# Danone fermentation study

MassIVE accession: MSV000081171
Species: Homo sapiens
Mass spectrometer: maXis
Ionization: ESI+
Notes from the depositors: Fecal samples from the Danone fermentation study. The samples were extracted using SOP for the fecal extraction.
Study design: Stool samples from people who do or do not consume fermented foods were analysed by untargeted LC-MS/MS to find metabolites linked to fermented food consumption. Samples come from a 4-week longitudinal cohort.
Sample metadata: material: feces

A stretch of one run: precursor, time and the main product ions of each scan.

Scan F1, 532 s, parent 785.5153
81.031 [26]; 87.044 [93]; 200.122 [71]; 203.128 [28]; 229.146 [28]; 258.161 [31]; 762.511 [48]; 783.037 [331]; 783.539 [347]; 785.517 [999]

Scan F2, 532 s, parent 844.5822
117.093 [42]; 175.133 [52]; 233.171 [31]; 337.101 [33]; 621.423 [31]; 841.241 [29]; 841.590 [32]; 842.103 [167]; 842.602 [213]; 844.584 [999]

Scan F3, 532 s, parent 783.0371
81.030 [213]; 87.044 [949]; 762.514 [277]; 763.013 [201]; 763.509 [131]; 779.496 [101]; 780.490 [112]; 780.557 [101]; 781.057 [216]; 783.043 [999]

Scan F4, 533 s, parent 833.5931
99.081 [255]; 117.092 [999]; 175.133 [640]; 186.123 [191]; 215.146 [388]; 233.175 [385]; 244.162 [326]; 273.187 [323]; 302.211 [505]; 331.211 [190]

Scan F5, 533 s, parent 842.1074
117.090 [336]; 175.135 [204]; 186.124 [119]; 447.295 [142]; 621.417 [125]; 677.445 [103]; 737.496 [87]; 839.618 [175]; 839.932 [131]; 842.110 [999]

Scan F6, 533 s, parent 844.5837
117.090 [35]; 337.111 [21]; 447.292 [18]; 679.467 [19]; 834.084 [17]; 841.247 [18]; 841.578 [43]; 842.103 [155]; 842.606 [222]; 844.584 [999]

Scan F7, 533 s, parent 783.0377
81.029 [116]; 87.044 [538]; 175.134 [113]; 203.127 [137]; 316.205 [160]; 762.510 [268]; 763.009 [197]; 763.510 [145]; 780.569 [203]; 783.039 [999]

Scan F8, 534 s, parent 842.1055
117.090 [147]; 175.132 [162]; 337.107 [153]; 389.251 [210]; 447.298 [145]; 505.339 [135]; 621.412 [175]; 679.466 [143]; 795.547 [144]; 842.112 [999]

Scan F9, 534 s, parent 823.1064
108.085 [255]; 115.075 [338]; 117.091 [823]; 175.132 [779]; 204.156 [242]; 233.176 [999]; 262.197 [271]; 291.219 [386]; 820.581 [377]; 820.916 [220]

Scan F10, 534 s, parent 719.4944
81.031 [49]; 87.043 [131]; 99.081 [50]; 157.122 [110]; 233.177 [70]; 262.194 [46]; 337.105 [56]; 717.013 [168]; 717.527 [139]; 719.496 [999]

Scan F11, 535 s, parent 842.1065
117.090 [223]; 175.134 [166]; 447.292 [135]; 505.333 [170]; 563.379 [179]; 621.420 [170]; 622.421 [120]; 679.461 [157]; 737.506 [179]; 842.104 [999]

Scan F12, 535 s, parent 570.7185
81.028 [53]; 117.092 [141]; 186.124 [63]; 215.141 [59]; 283.281 [45]; 284.283 [42]; 311.315 [53]; 567.578 [116]; 568.576 [64]; 570.718 [999]

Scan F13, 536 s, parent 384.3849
114.091 [77]; 130.155 [74]; 212.203 [59]; 221.181 [62]; 324.368 [62]; 338.341 [120]; 349.338 [50]; 366.368 [126]; 382.441 [333]; 384.386 [999]

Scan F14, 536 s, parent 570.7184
81.031 [38]; 117.090 [34]; 175.133 [36]; 282.276 [37]; 283.286 [41]; 284.298 [41]; 311.315 [57]; 331.211 [68]; 567.573 [76]; 570.720 [999]

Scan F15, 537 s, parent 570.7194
186.128 [41]; 215.149 [63]; 282.280 [68]; 283.282 [66]; 284.287 [57]; 310.311 [50]; 311.312 [103]; 567.576 [91]; 568.584 [74]; 570.719 [999]

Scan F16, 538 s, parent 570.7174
117.090 [52]; 186.124 [62]; 282.275 [51]; 283.287 [50]; 284.289 [61]; 310.309 [53]; 311.311 [92]; 312.314 [58]; 567.570 [135]; 570.720 [999]

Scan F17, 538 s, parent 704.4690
117.089 [86]; 235.168 [88]; 355.070 [76]; 365.136 [657]; 366.138 [126]; 681.461 [96]; 701.499 [78]; 702.000 [311]; 702.498 [325]; 704.472 [999]

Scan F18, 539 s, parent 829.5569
117.090 [382]; 175.132 [493]; 215.146 [269]; 233.174 [267]; 244.165 [293]; 505.333 [392]; 621.420 [309]; 679.462 [287]; 737.504 [311]; 829.558 [999]

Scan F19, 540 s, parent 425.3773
109.099 [115]; 177.166 [153]; 191.180 [194]; 203.178 [131]; 205.191 [126]; 207.174 [156]; 217.192 [104]; 269.227 [169]; 285.260 [104]; 425.374 [999]

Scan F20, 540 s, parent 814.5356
81.031 [59]; 87.043 [99]; 99.079 [67]; 200.121 [60]; 203.131 [42]; 791.541 [81]; 792.032 [65]; 812.057 [354]; 812.558 [307]; 814.534 [999]

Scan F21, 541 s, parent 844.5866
331.226 [24]; 447.290 [33]; 505.338 [27]; 563.376 [26]; 621.416 [31]; 679.461 [32]; 841.907 [23]; 842.107 [130]; 842.604 [145]; 844.582 [999]

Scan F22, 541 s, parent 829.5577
87.043 [184]; 117.091 [186]; 175.133 [235]; 186.125 [165]; 273.190 [150]; 447.294 [200]; 563.377 [186]; 621.409 [177]; 827.076 [167]; 829.562 [999]

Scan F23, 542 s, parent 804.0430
81.031 [201]; 87.044 [999]; 117.090 [173]; 175.132 [195]; 200.121 [134]; 203.132 [161]; 229.143 [258]; 233.173 [219]; 261.173 [134]; 291.214 [128]

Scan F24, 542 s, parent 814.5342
87.044 [136]; 175.134 [35]; 258.163 [29]; 261.172 [26]; 287.185 [43]; 791.527 [83]; 792.035 [58]; 812.059 [283]; 812.562 [266]; 814.539 [999]

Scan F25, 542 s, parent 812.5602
87.044 [567]; 101.095 [123]; 203.127 [149]; 762.521 [120]; 791.532 [545]; 792.034 [249]; 792.529 [143]; 809.581 [188]; 810.081 [156]; 812.560 [999]

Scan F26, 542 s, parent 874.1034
87.044 [61]; 117.093 [106]; 302.212 [37]; 621.416 [59]; 787.534 [38]; 871.119 [158]; 871.630 [246]; 872.137 [70]; 872.598 [142]; 874.107 [999]

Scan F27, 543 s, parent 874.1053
117.088 [39]; 337.103 [28]; 863.115 [33]; 870.616 [35]; 871.123 [240]; 871.630 [299]; 872.131 [117]; 872.468 [30]; 872.581 [125]; 874.105 [999]

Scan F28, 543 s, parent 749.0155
87.043 [72]; 117.089 [89]; 157.122 [106]; 175.133 [73]; 745.511 [106]; 746.038 [243]; 746.538 [145]; 747.020 [77]; 747.492 [146]; 749.018 [999]

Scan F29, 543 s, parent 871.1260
117.090 [778]; 175.132 [743]; 233.177 [263]; 291.223 [191]; 505.329 [209]; 621.415 [191]; 867.580 [201]; 869.162 [209]; 869.617 [239]; 871.127 [999]

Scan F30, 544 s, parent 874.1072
175.131 [25]; 302.206 [26]; 563.381 [28]; 737.501 [23]; 870.621 [26]; 871.129 [189]; 871.627 [132]; 872.129 [82]; 872.596 [76]; 874.107 [999]
